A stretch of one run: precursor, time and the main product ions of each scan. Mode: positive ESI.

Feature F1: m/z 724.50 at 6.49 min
mass/charge  norm. int.
=========================
265.033      278
281.009      339
467.365      298
614.778      392
628.791      315
706.402      487
710.371      437
712.808      488
713.345      489
714.365      287
715.383      488
716.338      726
717.307      711
719.847      1000

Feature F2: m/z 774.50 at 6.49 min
mass/charge  norm. int.
=========================
281.003      298
695.800      309
750.435      810
751.448      559
752.439      358
754.422      465
757.791      434
757.831      433
758.223      887
759.208      651
760.218      308
766.419      892
767.224      325
767.420      1000

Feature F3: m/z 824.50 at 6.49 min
mass/charge  norm. int.
=========================
206.982      358
281.006      343
523.475      401
675.122      338
808.456      329
810.449      475
812.405      727
812.823      562
813.326      454
813.928      415
814.418      1000
815.466      455
817.362      437
818.506      373

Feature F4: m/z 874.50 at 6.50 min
mass/charge  norm. int.
=========================
281.010      772
551.502      585
852.794      656
854.788      1000
856.400      549
859.126      520
859.424      520
862.759      762
863.713      555
865.400      899
867.434      804
867.840      553
870.369      623
872.431      971

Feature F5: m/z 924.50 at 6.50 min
mass/charge  norm. int.
=========================
206.986      377
902.422      514
906.273      1000
907.142      964
907.530      723
908.847      548
909.109      422
909.422      422
911.749      543
912.354      457
912.749      544
914.492      366
918.308      545
920.880      546

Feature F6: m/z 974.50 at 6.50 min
mass/charge  norm. int.
=========================
281.009      1000
951.462      537
952.656      538
958.795      540
959.044      863
959.397      647
961.420      756
961.667      864
963.139      865
966.344      602
967.401      867
969.063      542
970.594      542
972.953      543

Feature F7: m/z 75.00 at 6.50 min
mass/charge  norm. int.
=========================
51.020       81
53.001       91
53.041       59
55.054       48
58.066       38
58.874       51
59.050       1000
60.052       99
60.081       50
61.027       47
61.041       34
69.046       181
70.067       32
72.080       51

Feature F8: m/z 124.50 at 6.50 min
mass/charge  norm. int.
=========================
57.034       101
58.065       572
59.051       272
59.073       251
65.039       224
70.067       167
73.065       291
77.038       142
91.056       170
103.054      102
109.010      133
114.066      119
118.087      1000
121.031      115

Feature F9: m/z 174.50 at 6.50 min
mass/charge  norm. int.
=========================
91.054       272
105.070      173
115.055      526
118.065      1000
120.081      271
135.043      191
142.065      237
143.073      428
144.079      301
146.060      927
149.023      300
159.096      175
162.114      276
170.059      184

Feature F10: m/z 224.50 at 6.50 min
mass/charge  norm. int.
=========================
103.054      180
118.065      371
120.080      1000
121.083      134
131.049      128
132.080      110
143.071      119
144.080      218
146.060      541
161.107      195
188.071      600
189.074      129
207.113      654
208.116      142

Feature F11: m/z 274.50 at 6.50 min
mass/charge  norm. int.
=========================
89.060       53
120.080      167
121.026      64
132.102      58
133.085      87
149.023      1000
150.024      107
163.097      67
166.085      98
175.086      72
205.086      78
207.120      118
239.149      80
261.138      136

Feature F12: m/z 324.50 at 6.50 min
mass/charge  norm. int.
=========================
87.043       365
89.060       307
133.088      251
163.096      288
173.083      286
191.010      339
197.926      249
217.107      272
303.100      399
305.123      765
307.114      1000
317.148      308
318.165      264
321.096      888

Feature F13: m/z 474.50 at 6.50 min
mass/charge  norm. int.
=========================
221.082      142
341.018      408
342.018      149
369.122      149
429.088      333
443.208      216
445.113      394
451.213      881
452.216      157
453.171      361
465.187      418
467.187      1000
468.199      298
469.180      217

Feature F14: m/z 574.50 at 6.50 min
mass/charge  norm. int.
=========================
551.212      122
551.295      122
553.198      122
553.303      107
555.231      227
557.249      278
559.255      1000
560.255      170
561.260      872
562.272      201
563.271      218
569.231      195
571.232      137
572.273      213

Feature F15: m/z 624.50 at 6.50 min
mass/charge  norm. int.
=========================
355.070      709
356.074      275
357.061      226
602.317      323
610.185      923
610.316      465
611.189      1000
611.300      412
612.189      604
612.307      250
613.192      291
614.355      385
615.239      233
617.405      351

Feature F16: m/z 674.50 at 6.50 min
mass/charge  norm. int.
=========================
429.082      313
652.283      257
653.369      762
654.353      1000
655.358      603
656.389      290
657.284      419
658.349      344
659.407      333
660.310      226
666.325      206
669.350      824
670.319      708
671.337      294

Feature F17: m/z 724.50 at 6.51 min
mass/charge  norm. int.
=========================
281.012      593
569.157      465
614.784      486
628.801      567
701.397      466
705.279      727
709.219      467
712.409      1000
714.360      761
717.295      654
718.645      470
719.347      578
719.391      580
722.411      604

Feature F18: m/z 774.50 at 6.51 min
mass/charge  norm. int.
=========================
493.407      261
713.364      276
750.448      1000
751.446      636
751.633      324
758.226      448
759.255      475
759.391      285
760.231      325
762.889      341
763.366      313
764.474      272
766.425      873
767.435      406

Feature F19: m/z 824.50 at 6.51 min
mass/charge  norm. int.
=========================
551.490      797
783.116      628
804.725      637
807.386      853
810.453      710
812.116      678
812.380      569
813.919      1000
814.413      933
814.933      895
815.357      570
816.124      642
816.383      607
821.277      649

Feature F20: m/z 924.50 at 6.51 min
mass/charge  norm. int.
=========================
281.008      514
902.117      924
904.899      656
905.270      688
906.873      731
908.983      536
910.198      537
911.237      460
912.226      464
916.133      462
916.577      1000
918.443      616
920.408      540
921.418      817

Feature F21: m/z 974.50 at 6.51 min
mass/charge  norm. int.
=========================
258.976      548
281.012      684
282.016      455
954.273      475
956.854      792
958.437      1000
959.384      476
961.937      525
962.514      841
962.734      420
967.960      637
969.424      949
969.686      844
972.553      423

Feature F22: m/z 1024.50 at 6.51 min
mass/charge  norm. int.
=========================
206.983      340
984.422      490
1002.473     424
1005.492     495
1005.707     535
1006.388     354
1006.585     708
1009.948     354
1010.029     569
1011.024     497
1012.989     426
1014.530     1000
1015.080     645
1019.386     539

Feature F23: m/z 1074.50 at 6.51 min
mass/charge  norm. int.
=========================
206.984      515
1017.872     405
1018.264     650
1056.703     413
1060.457     413
1061.833     626
1067.454     581
1068.085     666
1068.296     542
1068.500     1000
1068.668     415
1069.957     415
1071.477     665
1072.258     416

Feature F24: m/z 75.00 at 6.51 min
mass/charge  norm. int.
=========================
51.023       73
53.002       197
53.038       79
58.030       26
59.050       1000
60.050       106
61.038       169
69.045       274
70.063       71

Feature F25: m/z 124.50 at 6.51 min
mass/charge  norm. int.
=========================
58.064       598
59.048       339
59.073       126
65.038       179
70.063       189
72.078       117
73.063       438
77.038       115
103.053      124
114.061      137
117.059      114
118.085      1000
119.089      116
121.030      171

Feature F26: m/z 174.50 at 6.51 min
mass/charge  norm. int.
=========================
91.052       271
115.055      279
117.058      308
118.065      1000
120.080      370
133.063      251
135.041      367
142.065      288
143.071      541
144.079      357
146.060      944
149.021      402
162.113      310
163.039      248

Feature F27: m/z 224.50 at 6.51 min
mass/charge  norm. int.
=========================
103.054      188
118.065      282
120.080      1000
121.083      115
131.048      124
136.074      101
144.080      150
146.060      469
161.106      189
188.070      518
189.072      125
205.159      122
207.112      688
208.115      177

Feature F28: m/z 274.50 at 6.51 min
mass/charge  norm. int.
=========================
89.060       50
120.080      139
133.086      42
149.023      1000
150.025      82
151.098      43
163.097      63
166.085      61
200.070      53
205.085      57
207.120      80
239.149      60
253.135      56
261.138      96

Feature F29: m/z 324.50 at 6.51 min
mass/charge  norm. int.
=========================
87.044       331
89.061       294
133.087      400
173.084      332
191.008      337
217.109      262
303.100      644
305.120      724
306.128      253
307.117      883
309.114      288
317.149      500
319.102      585
321.098      1000

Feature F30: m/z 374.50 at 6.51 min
mass/charge  norm. int.
=========================
149.023      636
267.000      672
337.151      262
353.178      293
355.070      782
356.073      321
357.073      310
359.130      362
361.129      1000
362.139      389
363.126      338
365.181      512
366.184      277
371.106      508

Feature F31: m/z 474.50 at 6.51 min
mass/charge  norm. int.
=========================
341.017      344
429.087      233
443.212      201
445.120      331
446.118      210
451.213      872
452.211      230
453.175      262
461.270      179
464.214      138
465.189      493
467.190      1000
468.194      245
469.180      233

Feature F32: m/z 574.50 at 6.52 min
mass/charge  norm. int.
=========================
551.212      188
551.299      245
555.208      200
557.231      229
559.257      1000
560.266      224
561.269      979
562.269      335
563.233      197
565.208      214
569.241      295
570.307      219
571.236      336
572.270      250

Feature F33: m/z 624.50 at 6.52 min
mass/charge  norm. int.
=========================
221.083      211
355.072      490
601.217      141
603.283      210
610.188      1000
610.328      221
611.188      527
611.300      368
612.185      523
612.323      139
613.201      234
614.361      260
615.229      181
617.409      182

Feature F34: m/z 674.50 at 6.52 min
mass/charge  norm. int.
=========================
341.017      357
429.091      524
652.289      470
652.370      329
653.364      942
654.359      682
655.361      519
656.344      305
659.415      332
660.322      319
668.325      310
669.335      644
670.328      1000
672.361      262

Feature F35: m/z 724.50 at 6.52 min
mass/charge  norm. int.
=========================
206.982      402
634.347      422
701.348      344
705.354      619
711.454      398
713.356      495
716.384      496
716.860      595
718.945      301
719.359      1000
719.856      924
720.366      399
720.924      398
722.381      476

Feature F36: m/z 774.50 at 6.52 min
mass/charge  norm. int.
=========================
265.036      322
281.053      383
750.438      688
751.464      1000
756.506      978
758.176      354
759.229      356
760.216      376
761.260      420
762.874      377
763.365      588
764.427      611
766.457      652
769.425      586

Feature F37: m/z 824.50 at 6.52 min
mass/charge  norm. int.
=========================
112.897      541
114.895      575
206.986      528
281.011      638
551.504      657
802.425      634
803.395      600
804.308      556
805.319      556
809.418      1000
813.947      722
814.440      604
816.400      480
820.772      722

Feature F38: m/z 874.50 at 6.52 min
mass/charge  norm. int.
=========================
551.495      397
577.524      647
579.525      1000
628.802      424
850.766      521
852.542      457
858.555      396
859.238      524
859.430      655
860.889      427
861.460      595
861.548      990
868.417      498
871.375      529

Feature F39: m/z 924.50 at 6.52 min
mass/charge  norm. int.
=========================
281.006      655
607.549      728
904.372      667
904.881      840
905.317      1000
905.786      556
907.789      667
909.431      448
910.472      557
912.732      844
912.834      781
915.106      782
919.344      677
920.393      560

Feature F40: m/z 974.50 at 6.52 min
mass/charge  norm. int.
=========================
258.976      371
281.006      474
956.411      554
958.880      955
959.182      713
959.537      876
960.486      396
962.461      804
966.834      557
967.993      1000
969.646      797
969.959      319
970.895      319
972.603      319

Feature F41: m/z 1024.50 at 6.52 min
mass/charge  norm. int.
=========================
258.973      545
281.013      604
980.689      561
1001.459     1000
1001.718     993
1002.839     644
1004.617     568
1007.027     569
1007.242     569
1008.425     997
1010.498     570
1011.445     856
1019.659     572
1022.394     573

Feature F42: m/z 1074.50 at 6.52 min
mass/charge  norm. int.
=========================
1050.901     659
1052.972     509
1054.311     582
1054.485     655
1055.817     583
1060.281     552
1063.520     512
1067.688     554
1068.071     479
1068.301     810
1068.763     440
1071.757     440
1072.055     369
1074.514     1000

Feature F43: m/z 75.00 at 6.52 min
mass/charge  norm. int.
=========================
51.023       26
53.002       148
53.039       93
55.053       44
58.867       26
59.048       1000
60.045       68
61.031       118
63.997       25
65.038       39
69.043       56
70.064       33
72.049       27
72.079       71

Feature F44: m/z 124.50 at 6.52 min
mass/charge  norm. int.
=========================
55.053       109
58.064       587
59.049       377
59.071       190
65.038       215
67.051       105
72.080       118
73.064       302
77.037       162
89.058       121
91.052       150
109.009      130
118.085      1000
121.025      247

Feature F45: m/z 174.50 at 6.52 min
mass/charge  norm. int.
=========================
91.053       266
115.052      337
117.056      341
118.064      1000
120.080      427
123.091      215
130.069      241
142.065      287
143.069      482
144.078      272
146.058      937
149.023      280
162.111      329
163.040      226

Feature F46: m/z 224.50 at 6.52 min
mass/charge  norm. int.
=========================
103.055      192
118.067      293
120.082      1000
121.085      160
131.050      148
143.074      115
144.082      126
146.061      436
161.109      195
166.087      123
188.072      480
205.161      142
207.115      707
208.118      203

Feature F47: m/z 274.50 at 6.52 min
mass/charge  norm. int.
=========================
87.043       72
120.080      143
133.084      76
149.024      1000
150.028      128
151.097      54
163.097      73
166.087      112
175.086      74
205.086      66
207.117      114
235.108      56
239.149      75
261.133      142

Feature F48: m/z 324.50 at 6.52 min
mass/charge  norm. int.
=========================
89.059       220
163.097      223
175.032      260
191.008      217
217.105      195
265.040      238
301.144      224
303.099      348
305.125      723
306.121      251
307.115      805
317.142      506
319.108      472
321.093      1000

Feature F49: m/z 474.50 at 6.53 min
mass/charge  norm. int.
=========================
221.085      191
295.105      148
341.019      507
342.022      213
429.085      301
445.117      407
446.112      164
451.213      770
453.173      294
461.267      150
465.195      473
467.188      1000
468.191      221
469.184      185

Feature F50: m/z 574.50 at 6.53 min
mass/charge  norm. int.
=========================
283.009      141
543.273      144
551.311      182
555.204      261
556.215      208
558.257      146
559.264      712
561.265      1000
562.270      415
563.217      157
563.260      173
564.271      209
571.247      227
572.287      164

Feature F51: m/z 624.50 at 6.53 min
mass/charge  norm. int.
=========================
221.085      195
355.072      653
356.074      211
603.259      219
610.190      1000
610.318      583
611.179      846
611.295      319
612.181      554
612.301      196
613.199      271
614.353      392
615.337      236
616.376      206

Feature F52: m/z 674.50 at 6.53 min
mass/charge  norm. int.
=========================
429.090      284
642.356      271
653.363      765
654.351      699
655.356      383
656.357      468
657.408      320
660.310      341
662.260      321
667.370      278
669.349      505
670.338      1000
671.282      323
671.317      291

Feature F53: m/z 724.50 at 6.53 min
mass/charge  norm. int.
=========================
206.981      390
245.069      542
467.363      418
634.336      353
702.341      603
702.834      399
703.224      1000
705.289      745
715.187      748
715.297      462
716.828      520
717.330      840
719.411      814
719.875      522

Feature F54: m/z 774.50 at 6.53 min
mass/charge  norm. int.
=========================
112.896      388
281.012      459
640.346      405
750.467      1000
756.490      420
757.382      397
758.248      671
759.235      607
760.204      417
761.236      733
764.426      443
766.428      421
767.418      484
771.388      378

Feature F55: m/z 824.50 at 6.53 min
mass/charge  norm. int.
=========================
112.896      233
206.983      326
355.069      236
551.527      255
649.221      299
791.896      265
802.826      396
804.714      1000
809.497      354
813.383      266
813.900      335
813.929      244
814.437      355
819.343      400

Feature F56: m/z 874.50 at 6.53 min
mass/charge  norm. int.
=========================
555.156      377
577.520      387
851.813      497
852.424      496
852.816      415
860.830      365
861.331      365
862.376      992
863.451      418
865.456      366
867.135      396
867.364      1000
867.844      448
868.050      471

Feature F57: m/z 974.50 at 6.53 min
mass/charge  norm. int.
=========================
281.014      352
953.147      1000
954.436      572
955.188      357
958.425      433
959.523      501
960.014      432
963.425      431
964.894      719
965.345      435
965.460      359
969.052      360
969.927      648
971.279      327

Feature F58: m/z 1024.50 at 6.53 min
mass/charge  norm. int.
=========================
281.006      514
1000.798     356
1001.361     642
1004.304     1000
1004.841     357
1006.834     433
1008.964     542
1009.654     358
1013.301     542
1016.748     288
1016.973     288
1019.709     792
1020.551     327
1022.440     327

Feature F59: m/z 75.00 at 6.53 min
mass/charge  norm. int.
=========================
53.003       163
53.039       46
55.055       59
57.038       36
58.028       61
58.869       62
59.050       1000
60.050       105
60.080       54
61.038       112
69.045       339
70.067       85
71.047       54
72.042       36

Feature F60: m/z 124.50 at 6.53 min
mass/charge  norm. int.
=========================
58.065       655
59.049       437
59.071       266
65.038       217
69.068       136
70.065       146
71.048       123
72.081       171
73.064       220
77.037       135
91.053       203
118.086      1000
121.026      169
122.090      115

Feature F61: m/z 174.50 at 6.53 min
mass/charge  norm. int.
=========================
91.051       366
115.054      548
116.057      339
117.063      498
118.065      975
120.081      523
133.068      283
135.044      445
142.065      328
143.074      441
144.080      385
146.060      1000
149.025      444
163.038      402

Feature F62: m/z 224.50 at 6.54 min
mass/charge  norm. int.
=========================
103.054      177
118.066      268
120.081      1000
121.085      125
131.051      128
143.074      100
144.081      113
146.061      309
149.061      94
161.107      173
188.072      365
205.161      92
207.114      619
208.117      142

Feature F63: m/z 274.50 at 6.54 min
mass/charge  norm. int.
=========================
120.081      147
121.029      50
133.089      48
149.025      1000
150.027      105
151.098      45
163.096      53
166.087      65
205.088      75
207.118      59
221.095      39
235.111      50
239.151      54
261.140      104

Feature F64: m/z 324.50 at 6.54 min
mass/charge  norm. int.
=========================
87.044       404
89.059       315
133.086      311
197.924      315
301.137      410
303.100      557
305.123      567
307.117      1000
313.184      388
314.168      331
317.135      897
318.142      316
321.096      891
321.137      560

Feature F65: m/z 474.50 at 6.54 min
mass/charge  norm. int.
=========================
147.068      166
341.019      447
429.086      287
430.087      166
443.212      178
445.118      355
451.217      749
452.215      240
453.176      220
461.267      238
464.219      146
465.195      444
467.187      1000
468.193      216

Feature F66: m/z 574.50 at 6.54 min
mass/charge  norm. int.
=========================
425.193      143
433.205      159
505.296      198
543.257      211
555.220      377
557.213      169
559.259      636
560.244      187
561.265      1000
562.268      230
564.266      176
569.248      281
571.237      443
572.283      317

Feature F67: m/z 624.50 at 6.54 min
mass/charge  norm. int.
=========================
221.082      205
355.071      573
356.067      169
400.984      148
610.182      1000
610.315      287
611.194      333
611.291      438
612.180      430
613.205      280
614.354      347
617.253      146
617.412      213
618.405      143

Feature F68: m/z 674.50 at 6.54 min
mass/charge  norm. int.
=========================
341.025      640
429.096      780
545.284      423
653.371      900
654.349      763
655.351      700
657.271      539
659.334      439
662.264      339
665.378      325
669.350      897
670.332      1000
671.337      405
672.340      417

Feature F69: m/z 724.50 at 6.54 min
mass/charge  norm. int.
=========================
559.312      538
701.278      532
703.270      762
706.427      458
711.440      635
713.317      941
714.365      508
715.254      895
715.357      561
717.263      612
718.333      461
719.386      1000
719.831      563
722.395      462

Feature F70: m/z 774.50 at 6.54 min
mass/charge  norm. int.
=========================
750.459      1000
751.457      687
752.697      300
756.361      463
757.360      463
757.800      475
758.225      652
759.219      452
760.231      364
763.375      401
766.431      934
767.376      326
768.429      453
768.701      352

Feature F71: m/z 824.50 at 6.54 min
mass/charge  norm. int.
=========================
281.016      416
801.379      1000
802.261      521
804.305      521
806.396      609
810.423      746
811.802      792
812.344      436
812.903      615
814.462      791
814.756      524
815.412      966
817.419      700
821.203      526

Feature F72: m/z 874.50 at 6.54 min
mass/charge  norm. int.
=========================
206.979      352
579.531      547
852.862      471
853.167      356
853.493      377
858.453      425
859.672      662
861.505      1000
862.345      379
863.828      427
864.332      359
867.241      359
869.499      454
870.142      619

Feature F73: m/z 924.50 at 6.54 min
mass/charge  norm. int.
=========================
900.678      378
903.304      336
904.870      381
905.045      337
905.917      547
906.754      379
907.451      337
908.242      530
908.468      320
909.936      446
913.854      318
914.775      339
915.257      296
916.544      1000

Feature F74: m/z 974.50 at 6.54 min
mass/charge  norm. int.
=========================
281.014      516
953.360      341
954.968      535
955.395      382
956.394      459
957.550      342
959.472      689
959.518      419
960.025      684
965.992      615
967.333      1000
969.907      308
971.465      308
972.178      308

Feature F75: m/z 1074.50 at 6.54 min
mass/charge  norm. int.
=========================
281.008      567
1022.282     538
1050.858     873
1052.424     714
1060.273     876
1060.535     548
1062.684     548
1067.772     880
1068.274     666
1068.646     770
1070.437     440
1070.497     551
1072.464     1000
1072.872     667

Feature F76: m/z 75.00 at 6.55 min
mass/charge  norm. int.
=========================
53.002       121
53.038       46
55.053       51
56.052       34
58.062       40
59.049       1000
60.046       157
60.080       111
61.027       31
61.038       49
65.041       37
69.043       238
70.064       67
72.079       53

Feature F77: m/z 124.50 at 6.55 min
mass/charge  norm. int.
=========================
55.054       121
58.064       756
59.048       297
59.071       228
65.038       282
69.068       116
70.064       113
72.080       216
73.064       333
77.037       135
91.053       229
93.058       124
118.085      1000
121.029      111

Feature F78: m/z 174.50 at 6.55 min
mass/charge  norm. int.
=========================
103.047      290
115.055      383
117.060      345
118.066      1000
120.081      616
135.043      339
135.107      278
142.067      306
143.075      334
144.080      281
146.062      708
149.026      524
162.112      449
163.039      333

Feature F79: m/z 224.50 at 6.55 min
mass/charge  norm. int.
=========================
103.054      237
118.065      195
120.081      1000
121.083      158
131.049      137
136.074      88
144.080      114
146.060      331
149.059      91
161.107      224
166.085      105
188.070      376
207.112      757
208.114      188

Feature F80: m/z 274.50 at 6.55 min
mass/charge  norm. int.
=========================
89.058       94
120.079      126
133.085      134
149.022      1000
150.026      97
163.095      70
166.085      105
177.113      59
205.087      60
207.117      95
235.107      72
239.148      52
253.144      52
261.131      126

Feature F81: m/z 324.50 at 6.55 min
mass/charge  norm. int.
=========================
69.034       134
87.045       247
89.060       272
133.085      187
173.078      113
175.036      142
191.011      135
199.160      112
283.179      354
305.157      605
307.114      272
317.117      113
319.125      239
321.131      1000

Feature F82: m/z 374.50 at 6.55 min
mass/charge  norm. int.
=========================
149.022      475
195.120      267
239.147      260
266.997      538
351.158      243
355.069      889
356.068      337
357.208      234
359.133      324
361.121      1000
362.138      383
363.143      404
365.174      576
371.101      369

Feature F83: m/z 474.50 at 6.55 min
mass/charge  norm. int.
=========================
221.086      154
341.018      388
429.085      206
443.213      189
445.119      338
446.125      144
451.213      676
452.218      166
453.178      270
455.183      131
465.192      364
467.187      1000
468.191      211
469.185      202

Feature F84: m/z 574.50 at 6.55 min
mass/charge  norm. int.
=========================
505.297      206
551.490      183
555.237      206
556.228      239
557.220      353
558.241      217
559.247      817
560.259      239
561.267      1000
562.266      343
567.237      164
569.218      197
571.234      401
572.281      330

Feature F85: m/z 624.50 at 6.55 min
mass/charge  norm. int.
=========================
355.070      418
356.073      156
601.228      170
603.282      170
610.190      1000
610.326      298
611.183      755
611.277      421
612.180      557
612.315      140
613.187      276
614.358      182
615.383      187
617.398      183

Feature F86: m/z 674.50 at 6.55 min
mass/charge  norm. int.
=========================
429.093      789
653.367      895
654.373      586
655.346      430
656.354      418
657.290      834
658.290      449
658.425      589
659.247      434
661.286      432
669.352      892
670.340      766
671.279      1000
672.365      720

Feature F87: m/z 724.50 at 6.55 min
mass/charge  norm. int.
=========================
206.986      455
551.447      427
628.783      486
663.371      1000
701.256      888
705.309      782
707.298      484
713.354      432
715.244      706
716.327      487
719.254      434
719.368      410
720.322      597
722.170      489

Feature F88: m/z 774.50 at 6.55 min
mass/charge  norm. int.
=========================
750.465      604
751.458      739
753.440      190
757.819      308
758.223      292
759.215      269
760.227      397
763.361      182
764.374      198
764.432      190
766.421      1000
767.443      207
768.427      215
772.502      193

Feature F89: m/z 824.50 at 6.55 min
mass/charge  norm. int.
=========================
281.015      623
551.502      756
772.415      592
773.075      431
801.436      548
804.395      604
807.698      583
809.352      496
812.113      1000
813.396      497
813.917      526
814.433      446
814.809      553
821.339      978

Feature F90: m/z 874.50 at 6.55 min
mass/charge  norm. int.
=========================
551.512      657
577.525      787
579.548      993
580.535      586
768.358      603
846.703      632
853.433      635
855.412      636
856.525      855
859.442      818
861.527      854
862.532      1000
864.458      570
866.433      569

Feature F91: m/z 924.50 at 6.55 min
mass/charge  norm. int.
=========================
206.985      404
208.979      405
281.009      403
601.510      325
900.793      681
902.472      795
903.820      1000
906.888      362
908.519      399
909.899      399
912.456      640
919.628      402
922.040      647
922.088      402

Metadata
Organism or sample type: Homo sapiens
Mass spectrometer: TripleTOF 5600+
Study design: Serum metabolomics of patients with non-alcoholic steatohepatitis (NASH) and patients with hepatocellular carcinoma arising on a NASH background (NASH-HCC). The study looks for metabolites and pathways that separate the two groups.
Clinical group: NASH with hepatocellular carcinoma
Method: SWATH positive mode
Material: serum
Study: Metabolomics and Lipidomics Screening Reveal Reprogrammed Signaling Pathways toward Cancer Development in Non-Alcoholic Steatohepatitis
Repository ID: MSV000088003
